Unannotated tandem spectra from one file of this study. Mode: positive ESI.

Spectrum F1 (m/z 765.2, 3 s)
385.0:27
419.1:12
575.1:3
592.3:4
731.1:100
747.1:3

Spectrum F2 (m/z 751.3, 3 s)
369.1:100
370.1:80
371.1:11
403.1:5
404.1:6

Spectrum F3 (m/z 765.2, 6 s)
369.1:2
385.0:28
419.2:12
575.3:5
592.3:5
731.1:100
747.2:3
748.3:3

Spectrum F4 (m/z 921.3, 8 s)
540.3:19
574.3:61
584.4:18
639.4:42
659.7:29
700.9:20
713.7:23
720.4:46
731.3:23
746.6:28
747.3:100
749.4:58
750.6:21
765.2:29
766.3:23
777.4:37
876.1:33
877.1:19
878.1:22
884.3:25
885.4:23
888.5:19
889.4:24
902.7:45
903.6:38
904.4:95
906.2:29
921.4:23

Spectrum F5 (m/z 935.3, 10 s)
422.4:22
477.2:28
514.3:33
553.0:23
555.4:37
556.3:40
565.2:25
570.3:30
571.4:44
588.1:51
589.1:43
621.3:20
665.0:40
699.8:34
744.4:22
746.4:19
761.2:97
762.4:52
797.5:21
819.9:52
846.6:24
864.5:21
890.5:23
900.2:45
903.8:38
916.5:65
917.3:100
918.3:67

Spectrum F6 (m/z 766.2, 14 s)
369.1:4
385.1:57
386.1:9
419.1:24
420.2:5
575.4:6
592.1:4
592.8:4
731.2:100
732.2:71
747.1:3
748.3:5

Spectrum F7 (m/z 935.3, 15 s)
335.4:39
554.4:89
564.9:52
572.4:35
587.4:77
588.3:56
589.3:39
612.3:43
722.2:36
744.1:53
745.6:45
750.2:29
761.1:50
762.1:98
762.8:54
829.6:31
838.1:27
862.9:40
878.4:29
890.0:48
891.1:34
899.1:45
900.2:100
901.2:50
917.3:90
918.0:78
925.9:79
935.2:28

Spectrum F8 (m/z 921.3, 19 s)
319.2:19
540.3:42
541.1:43
557.6:20
574.1:78
575.2:45
579.2:19
716.6:26
720.5:43
731.2:20
747.2:100
749.0:66
750.0:18
757.8:27
765.5:43
814.3:41
825.3:19
827.8:22
833.5:19
859.2:27
882.5:20
886.0:54
886.8:42
902.3:48
903.3:58
904.3:40
905.0:24
921.7:20

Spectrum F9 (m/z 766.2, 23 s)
369.2:4
385.0:50
386.2:8
419.1:20
420.1:4
575.4:5
592.3:6
731.1:100
732.1:70
747.1:3
748.6:6

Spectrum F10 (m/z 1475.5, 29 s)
683.2:15
777.2:19
844.5:17
930.1:21
1093.9:64
1095.2:100
1106.0:26
1110.1:27
1112.8:28
1128.1:55
1128.9:44
1129.5:38
1175.5:22
1243.9:21
1279.4:17
1288.2:18
1290.5:21
1292.0:16
1301.6:38
1329.3:20
1340.8:21
1414.2:18
1415.6:22
1421.6:18
1440.7:18
1456.2:30
1457.1:16
1458.6:20

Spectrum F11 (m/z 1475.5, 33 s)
689.3:20
749.2:36
773.1:23
923.2:32
979.9:31
1034.4:21
1094.0:30
1094.8:22
1111.2:27
1112.2:21
1128.4:100
1129.2:76
1130.7:19
1190.6:23
1191.9:28
1228.7:20
1253.5:23
1256.1:22
1282.5:22
1306.1:29
1315.4:24
1359.3:32
1378.9:31
1393.8:22
1411.1:24
1440.1:20
1445.4:43
1456.8:39

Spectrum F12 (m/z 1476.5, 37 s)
573.6:4
729.8:4
738.6:11
749.2:96
766.3:4
767.0:4
767.8:3
783.2:16
785.9:5
819.0:5
930.1:9
1077.1:7
1095.2:37
1112.2:12
1113.0:13
1127.3:6
1129.0:100
1130.3:7
1145.6:6
1146.3:9
1147.0:5
1147.7:10
1233.1:4
1319.3:5
1441.2:8
1443.5:6
1455.1:4
1459.1:6

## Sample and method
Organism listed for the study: Data from multiple bacteria
Instrument: LTQ FT
Preparation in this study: Direct infusion of bacterial extracts or nanoDESI-MS/MS sampling from agar cultures on LTQ FT instrument.
Method: direct infusion of extract, LTQ FT
Dataset: Molecular networking as a dereplication strategy -Figure 4
